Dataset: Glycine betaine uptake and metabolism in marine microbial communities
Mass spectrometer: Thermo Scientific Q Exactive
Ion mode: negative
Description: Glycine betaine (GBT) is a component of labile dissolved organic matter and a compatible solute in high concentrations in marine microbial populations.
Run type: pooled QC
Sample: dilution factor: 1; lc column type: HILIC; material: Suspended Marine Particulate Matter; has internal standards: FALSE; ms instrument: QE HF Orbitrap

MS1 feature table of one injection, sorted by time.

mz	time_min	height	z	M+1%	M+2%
184.937	18.73	1.7e5	-	-	-
201.078	18.73	1.5e5	-	-	-
82.029	18.74	6.1e5	-	-	-
163.062	18.74	5.9e5	-	-	-
95.024	18.74	4.5e5	-	-	-
66.009	18.74	4.3e5	-	-	-
166.062	18.74	2.4e5	-	-	-
99.019	18.74	2.3e5	-	-	-
143.107	18.74	2.3e5	-	-	-
202.073	18.74	2.2e5	-	-	-
137.035	18.74	1.8e5	-	-	-
160.051	18.74	1.7e5	-	-	-
96.008	18.74	1.5e5	-	-	-
152.046	18.74	1.5e5	-	-	-
140.046	18.74	1.4e5	-	-	-
109.941	18.74	1.2e5	-	-	-
94.029	18.74	8.0e4	-	-	-
211.917	18.77	1.4e5	-	-	-
346.878	18.79	1.9e5	-	-	-
190.073	18.81	1.7e5	-	-	-
119.024	18.81	1.1e5	-	-	-
304.921	18.81	9.3e4	-	-	-
297.886	18.82	1.4e5	-	-	-
164.046	18.84	1.3e5	-	-	-
171.139	18.84	1.2e5	-	-	-
96.056	18.84	1.1e5	-	-	-
129.091	18.85	1.6e5	-	-	-
228.003	18.87	2.1e5	-	-	-
117.018	18.87	1.7e5	-	-	-
148.051	18.88	6.6e5	-	-	-
86.024	18.88	4.2e5	-	-	-
138.066	18.88	3.3e5	-	-	-
65.997	18.88	3.0e5	-	-	-
93.008	18.88	1.6e5	-	-	-
166.957	18.88	1.0e5	-	-	-
129.055	18.88	9.9e4	-	-	-
116.933	18.88	8.5e4	-	-	-
61.027	18.90	3.8e5	-	-	-
213.074	18.90	1.7e5	-	-	-
265.910	18.90	1.4e5	-	-	-
113.035	18.90	1.3e5	-	-	-
100.039	18.90	1.3e5	-	-	-
348.870	18.91	1.1e5	-	-	-
133.040	18.93	9.1e4	-	-	-
166.054	18.95	1.2e5	-	-	-
61.036	18.96	3.1e5	-	-	-
152.983	18.98	1.4e5	-	-	-
412.849	18.98	1.1e5	-	-	-
184.007	18.99	1.4e5	-	-	-
223.925	19.01	1.5e5	-	-	-
236.915	19.01	1.2e5	-	-	-
172.062	19.03	2.0e5	-	-	-
201.078	19.03	1.3e5	-	-	-
249.970	19.03	1.1e5	-	-	-
165.019	19.03	1.1e5	-	-	-
105.935	19.04	2.2e5	-	-	-
108.019	19.06	4.2e5	-	-	-
150.066	19.06	3.9e5	-	-	-
161.046	19.06	2.8e5	-	-	-
177.077	19.06	2.4e5	-	-	-
160.051	19.06	2.0e5	-	-	-
144.056	19.06	1.9e5	-	-	-
216.089	19.06	1.8e5	-	-	-
134.071	19.06	1.7e5	-	-	-
133.040	19.06	1.7e5	-	-	-
116.024	19.06	1.7e5	-	-	-
113.035	19.06	1.5e5	-	-	-
338.896	19.06	1.1e5	-	-	-
164.939	19.06	7.9e4	-	-	-
80.011	19.07	1.7e5	-	-	-
112.998	19.07	1.5e5	-	-	-
152.046	19.09	1.8e5	-	-	-
66.009	19.12	6.2e5	-	-	-
110.035	19.12	4.2e5	-	-	-
107.024	19.12	4.1e5	-	-	-
202.073	19.12	1.7e5	-	-	-
166.062	19.12	1.6e5	-	-	-
135.055	19.12	1.5e5	-	-	-
164.046	19.12	1.5e5	-	-	-
109.941	19.12	1.5e5	-	-	-
96.056	19.12	1.2e5	-	-	-
184.062	19.14	1.3e5	-	-	-
166.054	19.14	1.1e5	-	-	-
60.957	19.15	2.2e5	-	-	-
289.897	19.15	1.8e5	-	-	-
146.072	19.15	1.7e5	-	-	-
227.916	19.15	1.7e5	-	-	-
190.073	19.15	1.7e5	-	-	-
264.900	19.15	1.6e5	-	-	-
168.960	19.15	1.6e5	-	-	-
339.870	19.15	1.5e5	-	-	-
91.021	19.17	3.2e5	-	-	-
138.019	19.17	1.3e5	-	-	-
129.055	19.17	1.1e5	-	-	-
171.138	19.18	1.5e5	-	-	-
92.049	19.18	1.3e5	-	-	-
60.967	19.20	6.4e5	-	-	-
96.969	19.20	3.8e5	-	-	-
98.966	19.21	1.5e5	-	-	-
184.007	19.23	1.4e5	-	-	-
100.039	19.23	1.0e5	-	-	-
206.952	19.25	1.1e5	-	-	-
188.939	19.26	1.2e5	-	-	-
60.980	19.31	2.7e5	-	-	-
215.074	19.31	1.8e5	-	-	-
228.006	19.31	1.6e5	-	-	-
227.916	19.31	1.6e5	-	-	-
109.941	19.31	9.1e4	-	-	-
96.008	19.34	1.9e5	-	-	-
60.979	19.36	2.6e5	-	-	-
61.005	19.36	2.4e5	-	-	-
198.078	19.36	2.1e5	-	-	-
203.929	19.36	1.6e5	-	-	-
249.970	19.37	1.5e5	-	-	-
163.062	19.39	6.2e5	-	-	-
171.067	19.39	5.5e5	-	-	-
66.009	19.39	3.4e5	-	-	-
177.077	19.39	3.3e5	-	-	-
187.062	19.39	3.0e5	-	-	-
149.046	19.39	2.9e5	-	-	-
202.073	19.39	2.6e5	-	-	-
161.046	19.39	2.5e5	-	-	-
173.046	19.39	2.5e5	-	-	-
201.078	19.39	2.3e5	-	-	-
164.046	19.39	2.2e5	-	-	-
61.999	19.39	1.7e5	-	-	-
173.083	19.39	1.7e5	-	-	-
89.023	19.39	9.6e4	-	-	-
60.957	19.40	2.7e5	-	-	-
288.887	19.40	1.2e5	-	-	-
88.003	19.42	1.9e5	-	-	-
196.935	19.42	1.0e5	-	-	-
118.008	19.47	3.3e5	-	-	-
228.006	19.47	1.9e5	-	-	-
223.925	19.47	1.1e5	-	-	-
118.040	19.48	5.7e5	-	-	-
146.035	19.48	2.0e5	-	-	-
253.903	19.48	1.9e5	-	-	-
312.902	19.48	1.5e5	-	-	-
184.007	19.48	1.5e5	-	-	-
286.889	19.48	1.5e5	-	-	-
108.039	19.48	1.3e5	-	-	-
171.138	19.48	9.9e4	-	-	-
75.993	19.50	2.0e5	-	-	-
168.960	19.50	1.1e5	-	-	-
72.008	19.51	1.5e5	-	-	-
211.918	19.51	1.2e5	-	-	-
272.925	19.51	1.1e5	-	-	-
173.083	19.53	2.0e5	-	-	-
264.900	19.53	1.5e5	-	-	-
256.891	19.53	1.3e5	-	-	-
112.998	19.56	1.2e5	-	-	-
110.043	19.58	1.2e5	-	-	-
123.019	19.58	1.2e5	-	-	-
111.019	19.59	2.1e5	-	-	-
101.035	19.59	1.2e5	-	-	-
109.941	19.59	1.2e5	-	-	-
165.019	19.61	1.4e5	-	-	-
111.055	19.62	3.8e5	-	-	-
90.009	19.62	3.4e5	-	-	-
65.997	19.62	3.0e5	-	-	-
198.078	19.62	1.9e5	-	-	-
146.035	19.62	1.9e5	-	-	-
172.062	19.62	1.7e5	-	-	-
94.029	19.62	1.4e5	-	-	-
135.056	19.62	1.3e5	-	-	-
88.003	19.64	1.6e5	-	-	-
174.965	19.64	7.8e4	-	-	-
312.902	19.67	1.7e5	-	-	-
264.900	19.70	1.4e5	-	-	-
223.925	19.70	1.0e5	-	-	-
125.035	19.72	3.0e5	-	-	-
119.024	19.72	2.7e5	-	-	-
187.062	19.72	2.4e5	-	-	-
161.046	19.72	2.3e5	-	-	-
84.008	19.72	2.3e5	-	-	-
131.035	19.73	6.7e5	-	-	-
120.056	19.73	6.2e5	-	-	-
134.035	19.73	5.6e5	-	-	-
157.051	19.73	5.6e5	-	-	-
107.024	19.73	5.5e5	-	-	-
82.029	19.73	5.4e5	-	-	-
159.067	19.73	5.2e5	-	-	-
118.040	19.73	5.1e5	-	-	-
121.051	19.73	4.9e5	-	-	-
105.045	19.73	4.9e5	-	-	-
130.040	19.73	4.9e5	-	-	-
175.062	19.73	4.6e5	-	-	-
150.066	19.73	4.3e5	-	-	-
95.024	19.73	4.2e5	-	-	-
121.040	19.73	4.1e5	-	-	-
189.078	19.73	4.0e5	-	-	-
82.040	19.73	4.0e5	-	-	-
108.019	19.73	3.9e5	-	-	-
123.055	19.73	3.7e5	-	-	-
93.008	19.73	3.5e5	-	-	-
110.035	19.73	3.5e5	-	-	-
147.067	19.73	3.4e5	-	-	-
162.067	19.73	3.0e5	-	-	-
186.078	19.73	2.9e5	-	-	-
